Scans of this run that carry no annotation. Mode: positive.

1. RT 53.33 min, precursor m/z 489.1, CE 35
           m/z Intensität [%]
-----------------------------
         374.5              3
         401.0            100
         418.3              4
         429.0              7
         430.0              6
         442.2              3
         443.3              4
         470.5             12
         471.2             19

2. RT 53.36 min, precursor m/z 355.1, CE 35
           m/z Intensität [%]
-----------------------------
         267.0            100
         284.9             14
         337.0              4
         339.1              4

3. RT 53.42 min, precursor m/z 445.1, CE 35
           m/z Intensität [%]
-----------------------------
         330.9              4
         341.1             19
         350.8              3
         386.0              5
         401.2              3
         408.9              6
         427.1             19
         429.1            100

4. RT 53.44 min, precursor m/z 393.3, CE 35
           m/z Intensität [%]
-----------------------------
         279.1             14
         280.2              7
         281.0              6
         299.0             32
         317.0              6
         333.9             11
         352.0             18
         357.6              7
         366.4              7
         369.3              9
         371.0              9
         373.1              9
         375.0            100
         376.0             14

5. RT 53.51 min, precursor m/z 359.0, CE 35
           m/z Intensität [%]
-----------------------------
         268.0              4
         269.1             15
         270.1             18
         271.0              8
         288.0              5
         317.6              5
         327.0             10
         339.0              4
         341.0            100
         342.0              4
         358.9              6

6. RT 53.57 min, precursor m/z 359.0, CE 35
           m/z Intensität [%]
-----------------------------
         265.0              4
         268.1              5
         269.0             13
         270.1             24
         271.0              5
         287.1              5
         318.0              5
         322.5              4
         327.1             14
         340.4             10
         341.1            100
         342.2              4
         343.0              6
         358.6             10

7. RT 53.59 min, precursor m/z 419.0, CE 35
           m/z Intensität [%]
-----------------------------
         324.4             14
         325.1             12
         328.1              7
         329.0             14
         330.0             25
         331.1              7
         348.1              7
         359.1             11
         360.0              8
         378.0              9
         382.5              6
         400.4             37
         401.1            100
         403.1             13

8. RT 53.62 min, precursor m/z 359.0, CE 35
           m/z Intensität [%]
-----------------------------
         268.2              8
         269.0             15
         269.9             24
         271.0             10
         287.1              4
         313.3              4
         315.1              4
         318.2              4
         327.0             10
         340.4             13
         341.2            100
         342.1              4
         343.1              7
         358.9              6

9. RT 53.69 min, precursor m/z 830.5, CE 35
           m/z Intensität [%]
-----------------------------
         389.0             31
         395.9             23
         424.0             91
         441.5             24
         442.2            100
         443.6             34
         502.4             32
         555.1             61
         589.5             56
         771.2             23
         794.7             33
         811.3             24
         812.0             90
         812.7             86

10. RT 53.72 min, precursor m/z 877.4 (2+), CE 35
           m/z Intensität [%]
-----------------------------
         740.8             11
         763.0             27
         777.4              9
         818.1              8
         822.9              9
         839.2             10
         847.7             11
         857.2             13
         858.5             38
         859.4            100
         860.6             14
         901.2             13
         915.8              8
        1400.7             32

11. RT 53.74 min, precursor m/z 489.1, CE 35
           m/z Intensität [%]
-----------------------------
         375.0              7
         395.2              4
         401.0            100
         418.4              3
         429.3              3
         445.3              4
         453.1              4
         470.4             10
         471.3             24

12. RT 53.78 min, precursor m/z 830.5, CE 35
           m/z Intensität [%]
-----------------------------
         276.3             25
         311.2             16
         389.3             39
         414.0             12
         424.3             66
         442.1            100
         555.2             48
         589.4             46
         673.4             11
         770.6             19
         794.4             29
         803.2             13
         812.0             59
         812.6             88

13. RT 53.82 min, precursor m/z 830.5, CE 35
           m/z Intensität [%]
-----------------------------
         276.3             13
         389.4             21
         406.4             21
         423.6             17
         424.3             36
         442.1            100
         555.3             45
         589.5             18
         771.0             20
         784.1             14
         794.7             34
         812.0             75
         812.9             61
         818.2             13

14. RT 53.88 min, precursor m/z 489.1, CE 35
           m/z Intensität [%]
-----------------------------
         374.8              8
         394.9              6
         401.1            100
         429.1              6
         430.0              6
         469.1              5
         470.3             11
         471.0             21
         472.0              3

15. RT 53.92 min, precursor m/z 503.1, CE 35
           m/z Intensität [%]
-----------------------------
         221.2              6
         281.1            100
         299.0              7
         341.0             12
         415.2             30
         457.0              3
         462.1              4
         484.2              7
         485.1             20

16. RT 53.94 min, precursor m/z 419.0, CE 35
           m/z Intensität [%]
-----------------------------
         324.2              7
         325.1             10
         328.9             12
         330.0             25
         331.1             11
         345.2              7
         359.0              7
         374.9              6
         378.2              6
         399.2              7
         400.3             24
         401.1            100
         402.1             10
         403.0             18

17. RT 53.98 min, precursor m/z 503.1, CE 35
           m/z Intensität [%]
-----------------------------
         221.1              9
         281.1            100
         298.7              9
         340.9              9
         358.4              3
         389.1              4
         415.2             26
         443.0              4
         443.8              5
         462.0              4
         467.2              4
         484.4              7
         485.1             17

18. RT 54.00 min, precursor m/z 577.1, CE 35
           m/z Intensität [%]
-----------------------------
         221.2             29
         267.0             19
         281.1             33
         355.1             41
         415.1             22
         463.1             29
         489.1             19
         517.7             26
         530.7             18
         541.1             25
         556.3             21
         558.4             72
         559.3            100
         562.6             19

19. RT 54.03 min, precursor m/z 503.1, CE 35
           m/z Intensität [%]
-----------------------------
         221.1              8
         265.0              5
         281.0            100
         298.6             12
         341.0             14
         388.8              4
         415.2             26
         443.7              8
         459.0              4
         483.0              4
         484.3              6
         485.1             23

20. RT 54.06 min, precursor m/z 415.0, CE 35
           m/z Intensität [%]
-----------------------------
         327.0            100
         344.8             11
         396.5              9
         397.3              9
         399.2              4

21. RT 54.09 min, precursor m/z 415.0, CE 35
           m/z Intensität [%]
-----------------------------
         327.0            100
         344.3              3
         344.9              8
         396.1              4
         397.0             12
         399.2              3

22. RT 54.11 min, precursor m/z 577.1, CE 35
           m/z Intensität [%]
-----------------------------
         221.1             34
         281.0             23
         355.1             54
         415.2             19
         463.0             47
         482.9             17
         517.0             26
         518.0             48
         520.2             25
         531.1             26
         541.3             19
         557.0             21
         558.3             39
         559.0            100

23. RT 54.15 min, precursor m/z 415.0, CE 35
           m/z Intensität [%]
-----------------------------
         327.1            100
         344.3              4
         345.0              5
         396.6              9
         397.3              6
         399.2              4

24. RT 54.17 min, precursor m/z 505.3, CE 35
           m/z Intensität [%]
-----------------------------
         281.0             66
         282.2             37
         283.1            100
         391.0             22
         411.0             18
         417.2             43
         445.3             16
         446.1             29
         463.7             15
         469.1             16
         485.1             18
         486.6             47
         487.3             75
         488.2             25

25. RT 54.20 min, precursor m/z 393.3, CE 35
           m/z Intensität [%]
-----------------------------
         279.1              8
         281.1             12
         298.9             24
         320.9              6
         333.0             12
         334.1             16
         335.0              8
         347.2              6
         352.0             35
         357.1              7
         364.6              6
         373.0              7
         374.9            100
         375.9             15

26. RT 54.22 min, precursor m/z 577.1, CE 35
           m/z Intensität [%]
-----------------------------
         221.2             29
         267.0             20
         281.2             36
         355.1             40
         415.1             31
         462.9             22
         482.8             19
         488.9             22
         517.5             25
         518.2             13
         530.8             25
         540.9             18
         557.4             14
         558.9            100

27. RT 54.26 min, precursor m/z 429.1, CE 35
           m/z Intensität [%]
-----------------------------
         319.1              5
         341.0            100
         358.1              4
         358.9              7
         411.0              8

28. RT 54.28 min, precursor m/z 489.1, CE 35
           m/z Intensität [%]
-----------------------------
         395.1              4
         401.0            100
         415.5              3
         418.6              4
         429.1              8
         430.1             21
         444.4              4
         445.3              8
         446.9              3
         447.8              4
         453.0              8
         469.4              4
         470.3             17
         471.1             34

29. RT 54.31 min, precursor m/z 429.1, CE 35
           m/z Intensität [%]
-----------------------------
         319.0              7
         334.1              5
         335.0              3
         341.0            100
         358.6             10
         369.3              4
         370.2              4
         410.3              3
         411.1              7

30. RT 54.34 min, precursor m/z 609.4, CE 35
           m/z Intensität [%]
-----------------------------
         316.2             70
         317.1             13
         494.8             21
         495.4             12
         514.9             14
         549.4             21
         550.0             29
         554.6             11
         563.1             33
         571.3             23
         573.2             16
         589.1             12
         590.3             11
         591.2            100

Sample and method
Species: Homo sapiens
MS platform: Thermo LTQ XL
Sample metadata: material: sweat; method: gel loaded with 2ug_Protein; treatment: exercise on treadmill; fraction: gel slice N; chromatography: Reversed phase; Easy-Spray PepMap 50µm x 150µm, 100Å, 2µm
Study: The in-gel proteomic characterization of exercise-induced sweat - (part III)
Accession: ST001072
